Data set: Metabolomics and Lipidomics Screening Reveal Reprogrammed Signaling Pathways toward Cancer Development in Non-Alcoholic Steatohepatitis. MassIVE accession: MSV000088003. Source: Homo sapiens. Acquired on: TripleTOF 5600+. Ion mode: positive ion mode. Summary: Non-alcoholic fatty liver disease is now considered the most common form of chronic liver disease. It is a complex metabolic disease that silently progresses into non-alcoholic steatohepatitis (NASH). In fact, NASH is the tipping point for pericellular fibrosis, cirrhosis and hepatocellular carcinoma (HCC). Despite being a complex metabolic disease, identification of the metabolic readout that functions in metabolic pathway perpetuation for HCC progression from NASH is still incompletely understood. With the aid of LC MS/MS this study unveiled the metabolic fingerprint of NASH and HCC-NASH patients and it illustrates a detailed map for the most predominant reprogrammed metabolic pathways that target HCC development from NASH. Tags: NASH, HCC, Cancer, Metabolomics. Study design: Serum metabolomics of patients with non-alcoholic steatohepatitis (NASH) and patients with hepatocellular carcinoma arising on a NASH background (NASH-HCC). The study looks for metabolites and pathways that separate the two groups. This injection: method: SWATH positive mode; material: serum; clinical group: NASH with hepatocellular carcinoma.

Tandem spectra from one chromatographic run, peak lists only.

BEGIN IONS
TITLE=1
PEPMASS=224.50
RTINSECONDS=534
91.053 94
93.070 91
133.064 94
147.044 85
147.079 128
149.021 254
159.066 96
165.054 311
175.074 101
179.068 768
180.074 108
193.086 999
194.088 121
201.047 84
205.158 241
219.058 113
220.181 111
221.080 200
END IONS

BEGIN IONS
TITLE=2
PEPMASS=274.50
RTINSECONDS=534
57.069 32
85.029 46
121.029 35
149.024 999
150.027 116
161.098 21
175.117 21
179.072 142
180.075 21
193.087 140
194.090 23
205.088 85
221.083 31
239.092 341
240.094 58
241.099 22
251.189 23
260.184 96
END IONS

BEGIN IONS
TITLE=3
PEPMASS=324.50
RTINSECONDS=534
89.060 943
133.088 997
159.092 270
177.113 606
221.141 311
226.079 233
241.099 272
243.152 219
256.113 224
283.112 213
301.138 515
309.172 248
313.132 283
315.141 301
316.187 303
317.116 338
318.121 316
318.200 999
END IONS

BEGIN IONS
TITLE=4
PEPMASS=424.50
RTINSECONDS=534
89.058 379
120.080 243
133.087 490
177.110 320
221.090 332
221.131 999
249.126 536
295.107 197
399.258 311
401.198 379
407.199 174
409.191 183
412.755 253
413.254 243
414.206 482
415.206 175
415.259 371
421.256 458
END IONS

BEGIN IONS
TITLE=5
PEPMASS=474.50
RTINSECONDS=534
89.060 642
133.087 990
147.066 392
177.111 430
221.084 514
341.018 999
342.016 381
369.122 374
429.088 837
430.085 339
443.283 597
445.116 902
446.121 419
452.163 730
453.210 376
455.246 342
457.269 298
459.287 578
END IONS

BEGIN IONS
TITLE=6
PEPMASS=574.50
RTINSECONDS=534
89.061 334
133.087 597
177.112 301
542.286 363
543.296 328
545.316 494
545.822 342
547.331 347
553.831 999
554.329 680
555.287 367
560.327 390
562.339 813
562.852 270
564.300 311
564.359 717
565.291 335
567.347 327
END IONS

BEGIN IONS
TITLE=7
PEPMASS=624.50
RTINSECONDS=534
133.085 247
221.082 163
355.068 530
587.332 253
591.360 397
604.361 604
605.371 224
606.335 165
608.383 999
609.303 222
609.388 219
610.183 729
611.186 399
611.300 198
612.185 335
613.340 195
614.372 222
622.356 197
END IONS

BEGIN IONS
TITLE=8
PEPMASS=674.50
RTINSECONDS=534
89.061 151
120.082 556
133.087 396
177.114 259
253.122 508
497.201 132
610.752 287
611.250 281
635.390 367
652.414 999
653.418 445
654.759 130
657.365 264
663.274 695
663.772 670
664.276 273
664.774 130
669.307 204
END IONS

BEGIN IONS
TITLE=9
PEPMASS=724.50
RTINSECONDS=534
89.061 23
133.088 65
177.114 42
701.227 22
701.397 145
702.399 59
703.407 26
710.434 30
713.338 105
714.345 33
714.444 20
715.334 20
715.451 17
717.370 999
718.376 340
719.384 234
720.400 79
721.396 26
END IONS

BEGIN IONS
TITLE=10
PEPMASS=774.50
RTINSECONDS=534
752.465 23
753.163 15
757.367 259
758.370 99
759.368 50
760.366 21
761.394 999
762.399 421
763.405 271
764.414 86
765.434 38
766.464 22
768.481 17
769.471 15
769.723 21
769.977 25
770.229 22
770.474 17
END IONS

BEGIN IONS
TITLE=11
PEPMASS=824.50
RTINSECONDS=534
794.497 29
797.488 28
797.746 29
797.994 30
798.490 31
801.389 999
802.394 399
803.396 202
804.396 50
804.500 29
807.472 40
808.490 33
809.492 27
813.501 28
816.497 29
818.484 26
819.431 31
821.506 41
END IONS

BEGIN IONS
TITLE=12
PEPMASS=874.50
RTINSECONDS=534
850.529 186
851.025 167
851.505 200
852.502 231
853.517 228
857.336 999
858.332 466
859.323 177
859.503 171
863.522 269
868.111 215
868.481 635
868.783 196
869.511 326
870.509 168
871.526 180
872.528 318
872.871 224
END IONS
